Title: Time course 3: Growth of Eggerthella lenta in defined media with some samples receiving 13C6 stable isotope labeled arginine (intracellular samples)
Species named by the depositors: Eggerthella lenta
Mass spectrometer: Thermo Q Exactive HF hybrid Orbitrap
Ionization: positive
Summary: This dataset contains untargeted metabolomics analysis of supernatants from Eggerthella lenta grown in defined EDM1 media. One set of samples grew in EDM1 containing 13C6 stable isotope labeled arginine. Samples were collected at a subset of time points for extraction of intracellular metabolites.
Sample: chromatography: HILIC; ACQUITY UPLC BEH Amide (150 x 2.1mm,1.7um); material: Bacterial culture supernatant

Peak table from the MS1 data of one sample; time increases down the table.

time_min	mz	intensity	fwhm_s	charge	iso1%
4.70	188.1648	4.2e4	6	-	-
4.70	106.0500	4.1e4	14	-	-
4.72	141.9524	2.4e5	21	-	-
4.72	214.0671	2.3e5	16	-	-
4.72	184.9896	7.6e4	18	-	-
4.72	164.1072	4.5e4	16	-	-
4.73	118.1228	7.2e5	5	1	8
4.73	60.0446	5.5e5	23	-	-
4.73	214.0602	9.9e4	6	-	-
4.74	182.9758	1.6e5	8	-	-
4.74	140.9667	6.1e4	11	-	-
4.74	358.9088	4.4e4	14	-	-
4.74	137.9985	4.2e4	32	-	-
4.75	214.9721	1.4e5	8	-	-
4.75	197.0015	5.2e4	26	-	-
4.75	366.7983	4.4e4	45	-	-
4.75	196.1440	4.3e4	9	-	-
4.76	101.1074	1.4e5	78	-	-
4.76	258.9836	1.2e5	28	-	-
4.76	114.0663	3.7e5	7	-	-
4.76	231.0595	1.5e5	8	-	-
4.76	246.2428	9.3e4	35	-	-
4.76	99.0137	6.8e4	3	-	-
4.76	110.0602	4.5e4	25	-	-
4.77	196.1175	6.7e4	18	-	-
4.77	182.9385	4.3e4	3	-	-
4.77	256.0378	4.2e4	3	-	-
4.79	161.0923	1.0e5	6	-	-
4.79	209.9459	5.6e4	23	-	-
4.80	138.0915	3.2e5	6	-	-
4.80	206.0480	1.5e5	13	-	-
4.80	354.9324	1.1e5	71	-	-
4.80	157.1701	1.1e5	17	-	-
4.81	140.9962	3.8e5	29	-	-
4.81	198.1769	2.7e5	16	-	-
4.81	141.9530	1.8e5	28	-	-
4.81	167.0931	1.4e5	6	-	-
4.81	116.1435	1.4e5	37	-	-
4.81	107.0493	1.0e5	5	-	-
4.81	144.1133	8.4e4	5	-	-
4.81	137.0459	7.5e4	3	-	-
4.81	234.1152	5.6e4	42	-	-
4.81	214.2111	5.2e4	6	-	-
4.81	198.1598	5.0e4	26	-	-
4.81	143.1543	4.4e4	24	-	-
4.82	60.0810	3.0e5	5	-	-
4.82	182.9765	1.4e5	10	-	-
4.82	197.1680	1.1e5	19	-	-
4.82	160.1083	4.4e4	5	-	-
4.84	110.5218	6.0e4	10	-	-
4.84	214.1261	6.0e4	5	-	-
4.84	180.1501	4.2e4	13	-	-
4.85	60.0576	8.2e4	17	-	-
4.85	214.1224	7.2e4	5	-	-
4.85	99.0137	6.8e4	6	-	-
4.86	268.1041	2.2e5	5	-	-
4.86	133.0762	7.4e4	5	-	-
4.86	214.1382	5.4e4	4	-	-
4.86	214.2043	4.7e4	4	-	-
4.87	243.0587	3.5e5	6	1	15
4.87	218.2120	2.2e5	24	1	14
4.87	281.9997	1.8e5	20	-	-
4.87	200.0744	4.9e4	11	-	-
4.87	158.0194	4.6e4	6	-	-
4.88	109.0225	4.6e4	5	-	-
4.89	245.9521	4.1e5	28	-	-
4.89	386.9036	2.4e5	30	-	-
4.89	182.9758	1.6e5	12	-	-
4.89	95.0605	1.2e5	4	-	-
4.89	215.1044	1.1e5	8	-	-
4.89	286.9784	7.0e4	19	-	-
4.89	165.1138	6.3e4	28	-	-
4.89	115.9642	6.1e4	17	-	-
4.89	254.2233	4.5e4	16	-	-
4.90	144.0810	6.7e5	4	1	10
4.90	125.1075	5.4e5	45	1	7
4.90	214.0704	3.6e5	23	-	-
4.90	100.0217	2.3e5	33	-	-
4.90	161.1076	1.8e5	3	-	-
4.90	247.9527	1.2e5	26	-	-
4.90	248.1034	7.1e4	5	-	-
4.90	196.1206	6.9e4	19	-	-
4.90	249.9480	6.7e4	31	-	-
4.90	184.5399	5.6e4	15	-	-
4.90	182.9401	5.5e4	46	-	-
4.90	183.1497	4.9e4	36	-	-
4.90	139.9958	4.2e4	25	-	-
4.91	214.0330	3.1e5	17	1	13
4.91	100.1073	2.3e5	5	-	-
4.91	196.1835	9.5e4	7	-	-
4.91	141.9675	8.1e4	18	-	-
4.91	182.9978	6.9e4	12	-	-
4.91	141.9280	6.1e4	35	-	-
4.91	179.0642	5.0e4	13	-	-
4.93	84.0809	4.9e5	7	-	-
4.93	99.0918	3.4e5	4	-	-
4.93	214.1123	2.6e5	10	-	-
4.93	196.1893	5.7e4	4	-	-
4.93	85.0649	5.5e4	6	-	-
4.93	141.9707	4.7e4	6	-	-
